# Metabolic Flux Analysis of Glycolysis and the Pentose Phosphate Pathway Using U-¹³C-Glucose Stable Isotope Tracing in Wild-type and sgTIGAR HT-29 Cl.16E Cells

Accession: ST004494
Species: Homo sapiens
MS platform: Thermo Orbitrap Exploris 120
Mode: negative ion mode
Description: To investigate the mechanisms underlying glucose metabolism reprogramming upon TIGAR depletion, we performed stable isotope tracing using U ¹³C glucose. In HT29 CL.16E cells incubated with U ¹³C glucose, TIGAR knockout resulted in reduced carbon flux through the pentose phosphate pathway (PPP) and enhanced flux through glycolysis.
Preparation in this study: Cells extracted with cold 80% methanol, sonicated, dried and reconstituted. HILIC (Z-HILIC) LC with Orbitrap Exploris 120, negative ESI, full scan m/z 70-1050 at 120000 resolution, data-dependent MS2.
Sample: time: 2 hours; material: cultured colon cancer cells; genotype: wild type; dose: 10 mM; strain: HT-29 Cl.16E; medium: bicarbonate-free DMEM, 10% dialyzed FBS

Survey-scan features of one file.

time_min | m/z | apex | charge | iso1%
4.14 | 552.0214 | 8.9e5 | - | -
4.14 | 976.9657 | 8.1e5 | - | -
4.14 | 845.0249 | 7.8e5 | - | -
4.14 | 76.2560 | 7.5e5 | - | -
4.15 | 662.0617 | 1.6e6 | - | -
4.15 | 127.0013 | 1.1e6 | - | -
4.15 | 879.0729 | 1.0e6 | - | -
4.15 | 454.0155 | 7.5e5 | - | -
4.15 | 580.0589 | 1.8e6 | - | -
4.15 | 744.0651 | 1.3e6 | - | -
4.15 | 993.0835 | 1.3e6 | - | -
4.15 | 334.0497 | 1.0e6 | - | -
4.15 | 1019.0052 | 9.0e5 | - | -
4.15 | 200.9726 | 6.8e5 | - | -
4.16 | 178.7610 | 6.3e5 | - | -
4.16 | 269.7678 | 6.7e5 | - | -
4.16 | 469.0073 | 1.8e6 | - | -
4.16 | 701.0226 | 1.5e6 | - | -
4.16 | 551.0542 | 1.5e6 | - | -
4.16 | 373.0104 | 1.4e6 | - | -
4.16 | 137.7589 | 7.6e5 | - | -
4.17 | 619.0195 | 1.6e6 | - | -
4.17 | 609.9939 | 1.3e6 | - | -
4.17 | 633.0660 | 1.9e6 | - | -
4.17 | 715.0790 | 1.6e6 | - | -
4.18 | 291.0074 | 1.6e6 | - | -
4.18 | 855.0000 | 1.3e6 | - | -
4.19 | 203.0741 | 1.4e6 | - | -
4.19 | 691.9972 | 1.2e6 | - | -
4.19 | 1015.0321 | 1.0e6 | - | -
4.19 | 364.9787 | 1.7e6 | - | -
4.19 | 976.9912 | 7.9e5 | - | -
4.19 | 716.0622 | 7.0e5 | - | -
4.20 | 1020.0839 | 1.4e6 | - | -
4.20 | 119.0543 | 1.1e6 | - | -
4.20 | 977.0192 | 9.0e5 | - | -
4.20 | 88.6722 | 1.1e6 | - | -
4.21 | 124.0016 | 1.1e6 | - | -
4.21 | 158.2599 | 8.5e5 | - | -
4.21 | 106.7838 | 1.7e6 | - | -
4.21 | 97.7837 | 8.0e5 | - | -
4.22 | 202.0743 | 1.2e6 | - | -
4.22 | 606.9774 | 1.1e6 | - | -
4.23 | 96.7571 | 8.4e5 | - | -
4.23 | 882.0522 | 1.2e6 | - | -
4.24 | 891.0249 | 1.7e6 | - | -
4.24 | 987.0134 | 8.5e5 | - | -
4.24 | 904.0085 | 1.9e6 | - | -
4.24 | 345.0154 | 1.1e6 | - | -
4.24 | 269.7628 | 5.7e5 | - | -
4.25 | 633.0695 | 1.6e6 | - | -
4.25 | 715.0790 | 1.3e6 | - | -
4.25 | 944.0063 | 1.2e6 | - | -
4.26 | 223.0271 | 1.1e6 | - | -
4.26 | 932.5284 | 1.5e6 | - | -
4.26 | 850.0232 | 1.2e6 | - | -
4.26 | 964.0552 | 7.8e5 | - | -
4.27 | 961.0793 | 7.3e5 | - | -
4.27 | 158.2599 | 5.0e5 | - | -
4.27 | 986.0117 | 1.4e6 | - | -
4.27 | 591.0245 | 8.7e5 | - | -
4.27 | 308.0308 | 8.4e5 | - | -
4.27 | 263.0124 | 6.9e5 | - | -
4.28 | 692.9914 | 7.4e5 | - | -
4.28 | 178.7609 | 5.1e5 | - | -
4.28 | 895.0175 | 6.9e5 | - | -
4.29 | 387.0100 | 1.8e6 | - | -
4.29 | 387.0435 | 1.7e6 | - | -
4.30 | 390.0336 | 8.3e5 | - | -
4.30 | 846.0397 | 7.9e5 | - | -
4.30 | 387.0127 | 1.5e6 | - | -
4.30 | 127.0013 | 1.0e6 | - | -
4.30 | 850.0233 | 1.0e6 | - | -
4.31 | 305.0348 | 1.8e6 | - | -
4.31 | 764.0369 | 1.5e6 | - | -
4.31 | 822.0060 | 1.4e6 | - | -
4.31 | 436.0246 | 1.4e6 | - | -
4.31 | 354.0215 | 1.0e6 | - | -
4.31 | 190.0155 | 1.9e6 | - | -
4.31 | 117.2580 | 5.9e5 | - | -
4.31 | 365.0313 | 4.9e5 | - | -
4.31 | 137.7590 | 4.8e5 | - | -
4.32 | 410.9872 | 1.8e6 | - | -
4.32 | 283.0285 | 7.7e5 | - | -
4.32 | 1015.0322 | 7.4e5 | - | -
4.32 | 903.5076 | 6.2e5 | - | -
4.33 | 933.0284 | 6.7e5 | - | -
4.33 | 97.7837 | 3.3e5 | - | -
4.33 | 469.0117 | 9.6e5 | - | -
4.33 | 636.0102 | 5.4e5 | - | -
4.34 | 1026.5110 | 6.0e5 | - | -
4.34 | 740.0029 | 1.1e6 | - | -
4.34 | 74.0247 | 6.3e5 | - | -
4.34 | 402.9999 | 7.4e5 | - | -
4.34 | 987.0133 | 5.0e5 | - | -
4.35 | 509.0216 | 1.7e6 | - | -
4.35 | 345.0154 | 1.5e6 | - | -
4.35 | 305.0120 | 1.4e6 | - | -
4.35 | 633.0695 | 8.5e5 | - | -
4.35 | 328.9844 | 4.5e5 | - | -
